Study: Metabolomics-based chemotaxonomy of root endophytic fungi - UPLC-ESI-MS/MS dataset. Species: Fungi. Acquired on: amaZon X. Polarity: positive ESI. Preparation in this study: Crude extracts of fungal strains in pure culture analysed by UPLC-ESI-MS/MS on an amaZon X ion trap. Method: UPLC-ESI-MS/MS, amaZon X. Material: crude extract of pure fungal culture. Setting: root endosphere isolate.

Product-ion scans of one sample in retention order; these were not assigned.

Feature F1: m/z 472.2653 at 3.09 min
Ion m/z	Abundance
197.9998	16
234.0016	41
261.9576	23
281.9330	46
310.1093	100
311.1256	26
338.1926	26
421.4606	18
444.1707	65
445.2272	61
446.2911	34
447.6838	17
449.8953	24
454.1138	42

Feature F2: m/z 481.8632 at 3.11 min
Ion m/z	Abundance
292.0228	100
311.7097	23
410.0145	22
423.0542	19
435.8206	28
452.1066	22
454.2330	32
454.7275	26
455.0952	23
459.0172	25
460.5422	24
462.1035	21
463.8870	29
465.1703	21

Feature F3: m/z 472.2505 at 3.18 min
Ion m/z	Abundance
233.9655	40
261.9357	14
282.0001	30
310.1191	100
311.1411	15
358.1153	22
398.2198	15
426.1385	14
426.9879	26
430.4471	16
444.2355	59
445.2378	64
453.1812	17
454.2240	21

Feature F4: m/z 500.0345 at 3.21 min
Ion m/z	Abundance
233.9246	50
336.1127	100
337.0818	35
338.1074	83
339.0505	33
420.9237	29
468.0808	34
470.1906	39
471.2171	62
472.2319	62
472.9759	41
473.2546	65
482.0575	49
483.1437	50

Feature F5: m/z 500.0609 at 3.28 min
Ion m/z	Abundance
216.0849	24
233.9373	25
336.2129	42
337.1143	29
338.1457	100
339.1545	25
420.9208	24
455.0140	27
471.0323	26
472.1543	53
473.3510	26
481.1350	62
482.0515	31
483.2281	46

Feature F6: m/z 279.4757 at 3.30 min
Ion m/z	Abundance
157.8031	45
161.1349	51
176.9881	18
189.1158	17
202.2096	17
219.1388	45
219.9926	35
234.9307	100
246.1781	21
249.1158	18
252.9301	40
260.0587	43
261.2635	26
264.0553	22

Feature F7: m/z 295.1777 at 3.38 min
Ion m/z	Abundance
239.1635	100
247.8719	32
248.9492	27
249.1463	28
253.1002	35
256.2407	23
258.9473	24
266.9425	24
267.1118	23
270.7405	25
275.9666	67
277.1899	89
278.2273	27
279.1760	43

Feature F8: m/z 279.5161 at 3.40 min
Ion m/z	Abundance
172.9604	70
175.0875	50
203.2092	58
207.0932	63
219.0749	87
220.0238	47
224.9905	44
234.7737	66
234.9705	59
237.1813	43
261.1941	100
262.0854	83
263.0984	51
265.0215	45

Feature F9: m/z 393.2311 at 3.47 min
Ion m/z	Abundance
216.0539	23
217.1127	8
261.9528	8
268.1001	16
300.0779	100
301.0425	22
333.0593	10
343.0396	10
361.0880	38
362.0998	8
375.0851	38
376.1132	13
376.3160	8
377.1849	12

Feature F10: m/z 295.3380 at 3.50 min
Ion m/z	Abundance
173.1469	36
211.0855	79
220.0984	55
236.0539	35
238.9824	66
239.2178	47
248.9596	43
253.0716	60
265.8549	44
266.9695	59
276.0375	100
276.9765	58
277.2641	66
284.0785	48

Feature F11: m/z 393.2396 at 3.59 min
Ion m/z	Abundance
149.0192	38
201.1468	35
233.8957	39
261.9058	83
268.1007	70
269.2263	55
300.1324	36
335.1169	56
349.0718	46
373.3618	51
374.0862	100
375.1591	74
376.2247	40
377.0992	63

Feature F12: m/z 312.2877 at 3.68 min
Ion m/z	Abundance
117.1411	4
145.0677	70
146.0670	5
162.0916	2
175.0797	3
177.0749	100
178.0995	8
188.0261	73
189.0398	7
263.0720	2
267.1808	3
293.1572	3
294.9644	6
304.1155	2

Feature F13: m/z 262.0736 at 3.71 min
Ion m/z	Abundance
129.9282	11
141.9340	10
157.9750	88
175.9240	82
176.9514	12
189.9474	61
203.9300	90
217.9309	70
218.8976	12
221.9091	17
233.0171	11
233.9693	100
234.9809	29
242.1513	10

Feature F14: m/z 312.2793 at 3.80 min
Ion m/z	Abundance
145.1065	46
153.0875	16
177.0643	100
187.9571	69
195.0219	8
221.2189	8
227.0531	11
267.0530	11
278.9590	9
283.0873	13
287.1158	17
291.0530	10
293.0318	25
294.9279	11

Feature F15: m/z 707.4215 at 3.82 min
Ion m/z	Abundance
227.1109	14
323.2148	21
324.1895	18
435.2000	48
436.2609	12
466.3434	25
532.2380	10
559.2820	14
577.2714	79
578.2559	100
579.2959	14
595.2142	13
689.3261	36
690.1503	17

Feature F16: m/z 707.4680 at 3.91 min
Ion m/z	Abundance
547.0293	54
578.3317	78
636.4280	78
645.8030	54
647.0333	65
659.8749	85
664.0648	74
676.2929	52
677.0764	100
685.1507	67
688.1720	80
689.1631	66
689.3923	71
689.7626	67

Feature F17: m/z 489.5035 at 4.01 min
Ion m/z	Abundance
291.9985	54
366.1813	73
433.8701	57
443.1015	85
445.2663	73
456.1343	64
458.0509	52
460.0598	52
464.9977	54
470.0761	86
471.1043	100
471.6523	52
472.1543	99
473.0287	61

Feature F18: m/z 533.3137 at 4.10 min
Ion m/z	Abundance
177.1056	74
283.0862	61
339.2046	61
445.2284	94
458.3309	59
475.0991	63
486.0807	65
488.9677	55
504.9971	54
514.0439	72
514.9956	66
515.2422	61
515.8931	82
517.0809	100

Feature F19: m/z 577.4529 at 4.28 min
Ion m/z	Abundance
326.0847	47
385.9840	38
459.8657	32
461.2588	57
471.2132	39
503.1862	40
516.1023	34
533.2179	63
534.7726	33
557.6310	38
558.0308	81
558.9723	32
559.1970	40
560.0596	100

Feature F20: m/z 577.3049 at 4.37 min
Ion m/z	Abundance
223.1022	22
251.1556	24
326.1577	45
443.0800	31
461.2393	67
462.1909	25
519.9831	100
536.9795	62
545.7918	17
552.7612	23
558.1727	31
559.2924	25
560.0839	22
561.0795	45

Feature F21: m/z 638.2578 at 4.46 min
Ion m/z	Abundance
515.1453	6
577.2402	5
589.4591	5
590.9071	7
591.9221	7
592.7407	5
609.1024	14
616.3106	6
619.1690	14
619.8948	5
620.1959	11
621.2143	100
622.2338	43
629.3251	5

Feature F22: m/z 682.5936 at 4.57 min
Ion m/z	Abundance
582.9609	9
598.3350	9
621.9580	22
624.1302	9
636.0807	10
640.9621	8
657.8256	10
662.9448	9
663.2010	22
664.1213	32
665.2939	100
666.1737	44
667.1814	12
674.5516	8

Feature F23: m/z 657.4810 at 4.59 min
Ion m/z	Abundance
486.1506	5
487.0962	3
504.1098	9
505.0536	3
621.1692	10
622.1342	5
639.1412	100
639.3941	5
640.0840	47
641.1060	6

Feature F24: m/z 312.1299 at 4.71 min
Ion m/z	Abundance
117.1315	12
143.0503	17
145.0882	100
162.0829	14
175.0597	10
177.0450	60
188.0126	21
192.0980	11
218.0090	37
235.0927	11
254.1045	16
268.0733	31
283.0902	13
294.9831	11

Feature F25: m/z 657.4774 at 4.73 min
Ion m/z	Abundance
458.1786	3
460.1711	4
486.1166	5
487.1037	5
504.0757	4
610.8208	2
621.0364	16
621.2900	3
622.1370	7
637.9922	2
639.1370	100
640.0900	43
641.0950	6

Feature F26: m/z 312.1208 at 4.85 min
Ion m/z	Abundance
136.0632	29
142.9565	45
145.0254	29
151.0531	37
176.0158	38
177.0639	80
188.1311	31
219.0574	45
239.1220	41
264.2719	35
271.0220	32
293.0721	100
301.9920	41
308.8343	35

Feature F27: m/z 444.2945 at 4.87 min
Ion m/z	Abundance
133.0918	15
205.0064	17
249.0346	19
280.1342	11
310.1216	12
371.1666	22
397.2296	12
415.1736	100
416.1382	19
424.7532	11
425.1160	28
426.1688	25
427.1020	18
428.1266	21

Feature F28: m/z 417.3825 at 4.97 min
Ion m/z	Abundance
154.0268	6
182.8850	5
190.0146	12
221.0124	5
224.8598	100
225.8736	6
226.8535	54
229.9215	5
242.8288	28
244.8458	10
387.0431	5
399.1350	11
400.1103	11
401.0994	14

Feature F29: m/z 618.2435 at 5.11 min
Ion m/z	Abundance
297.1710	2
298.1343	3
357.1479	16
358.0728	2
364.0671	2
460.1324	4
481.1515	100
482.1444	27
483.1477	3
488.0877	27
489.1052	10

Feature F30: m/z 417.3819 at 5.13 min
Ion m/z	Abundance
224.8262	100
226.8424	40
242.8492	35
244.0467	34
336.1234	42
338.2520	44
371.7100	38
372.0668	46
384.1331	31
398.0952	89
399.0253	66
400.1302	39
401.0915	79
409.3891	41
